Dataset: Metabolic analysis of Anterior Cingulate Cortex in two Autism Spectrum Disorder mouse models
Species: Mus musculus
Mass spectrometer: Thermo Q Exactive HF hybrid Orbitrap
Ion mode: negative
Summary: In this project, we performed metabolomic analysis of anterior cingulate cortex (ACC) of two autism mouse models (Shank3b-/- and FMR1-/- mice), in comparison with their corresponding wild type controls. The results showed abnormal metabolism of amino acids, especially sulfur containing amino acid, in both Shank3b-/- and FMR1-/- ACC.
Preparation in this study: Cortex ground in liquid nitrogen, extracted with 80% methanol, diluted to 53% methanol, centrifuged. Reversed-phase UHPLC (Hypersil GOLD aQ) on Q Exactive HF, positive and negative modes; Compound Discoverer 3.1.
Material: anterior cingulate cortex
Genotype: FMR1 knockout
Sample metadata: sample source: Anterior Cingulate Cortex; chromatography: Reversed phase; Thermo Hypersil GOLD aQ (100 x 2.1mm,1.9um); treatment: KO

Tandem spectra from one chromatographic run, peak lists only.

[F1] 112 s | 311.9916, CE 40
strong (>30%): 135.0315 207.9811 251.9686
medium (5-30%): 90.8943

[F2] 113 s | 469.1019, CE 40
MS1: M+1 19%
strong (>30%): 50.9232 60.9069 93.0672 112.9882 145.0149 229.1864 261.1861 272.9793 302.2834 394.0464 469.1016

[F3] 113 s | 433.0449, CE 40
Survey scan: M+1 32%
strong (>30%): 50.0412 57.0845 76.9925 91.0953 113.9874 135.0315 182.7800 215.7684 286.1519 302.2843 302.3179 373.0225

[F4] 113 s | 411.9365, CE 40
strong (>30%): 59.0140 235.9744
medium (5-30%): 174.0167 234.9762 308.3170 369.0307

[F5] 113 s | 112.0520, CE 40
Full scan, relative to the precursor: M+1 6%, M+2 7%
strong (>30%): 112.0520
weak (<5%): 54.9364 60.3982 71.7198 86.4388 98.8824

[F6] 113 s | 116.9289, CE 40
strong (>30%): 99.9261 116.9288
weak (<5%): 100.9263

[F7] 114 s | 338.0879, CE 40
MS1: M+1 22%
strong (>30%): 135.0317
medium (5-30%): 50.8834 59.2771 92.0257 95.8153 106.7293 116.6423 205.8618

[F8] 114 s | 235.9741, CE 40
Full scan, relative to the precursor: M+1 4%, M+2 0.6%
strong (>30%): 59.0140
medium (5-30%): 191.9845
weak (<5%): 235.9757

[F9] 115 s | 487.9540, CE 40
strong (>30%): 57.5409 101.0354 152.6972 184.0610 273.4733 339.3809

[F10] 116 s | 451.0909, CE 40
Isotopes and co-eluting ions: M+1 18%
strong (>30%): 57.5257 57.5878 71.7155 72.2389 98.2666 254.5580 259.3791 302.2956 451.0898

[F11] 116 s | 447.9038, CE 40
strong (>30%): 151.0267 245.0576 246.8774 285.7254 370.8853

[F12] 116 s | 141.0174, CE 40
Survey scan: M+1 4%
strong (>30%): 59.0140
medium (5-30%): 82.8732 107.9902

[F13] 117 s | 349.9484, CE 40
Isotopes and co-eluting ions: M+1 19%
strong (>30%): 67.0445 133.0152 251.9717

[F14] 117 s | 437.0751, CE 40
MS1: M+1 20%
strong (>30%): 55.6517 86.2391 135.7318 140.8055 231.0319 302.2946

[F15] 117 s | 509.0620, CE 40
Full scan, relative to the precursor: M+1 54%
strong (>30%): 79.2585 111.2116 118.5657 123.5985 145.5291 302.2837 373.0231 475.8054

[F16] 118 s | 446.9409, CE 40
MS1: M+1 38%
strong (>30%): 62.2425 64.9757 76.5361 90.1441 98.9202 149.1266 203.7045

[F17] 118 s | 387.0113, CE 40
strong (>30%): 85.8782 95.0455 96.9631 149.1193 302.2847

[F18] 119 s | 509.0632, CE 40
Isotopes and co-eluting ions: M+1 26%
strong (>30%): 50.2680 52.1144 65.9224 67.8778 74.6042 81.0948 108.4085 139.7509 143.5385 155.4627 175.3170 373.0229

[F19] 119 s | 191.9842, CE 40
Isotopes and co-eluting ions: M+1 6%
strong (>30%): 59.0141
medium (5-30%): 107.9268
weak (<5%): 135.0316

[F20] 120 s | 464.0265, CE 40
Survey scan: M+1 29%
strong (>30%): 164.9639 276.1623 302.2824 327.9872

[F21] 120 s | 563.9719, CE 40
strong (>30%): 53.6522 63.4557 101.1415 142.1461 144.0459 179.5504 209.0082 369.5659

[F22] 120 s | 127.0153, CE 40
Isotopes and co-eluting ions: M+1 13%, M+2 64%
strong (>30%): 81.2269 90.2144 127.0158

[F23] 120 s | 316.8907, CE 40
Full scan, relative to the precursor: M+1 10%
strong (>30%): 116.9289
medium (5-30%): 59.0141 176.8940 194.9062

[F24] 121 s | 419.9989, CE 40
strong (>30%): 76.0466 101.1362 133.0542 151.0266 187.0428

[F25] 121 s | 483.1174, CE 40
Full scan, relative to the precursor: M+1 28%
strong (>30%): 54.9351 113.9212 145.0149 381.1003 400.8378 401.0425

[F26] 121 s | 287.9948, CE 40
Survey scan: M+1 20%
strong (>30%): 59.0140
medium (5-30%): 50.0345 79.0698 203.9726

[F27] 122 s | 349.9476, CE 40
strong (>30%): 223.9739 251.9711 267.9638

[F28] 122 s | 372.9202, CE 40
strong (>30%): 59.0140 135.0327 193.9647
medium (5-30%): 174.9351 267.1880

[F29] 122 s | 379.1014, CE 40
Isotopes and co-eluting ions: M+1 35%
strong (>30%): 75.0206 88.0742 128.9719 167.9243 206.1658 232.9906 305.1385

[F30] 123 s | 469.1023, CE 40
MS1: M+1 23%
strong (>30%): 62.0822 65.9638 79.0478 129.9855 302.2878
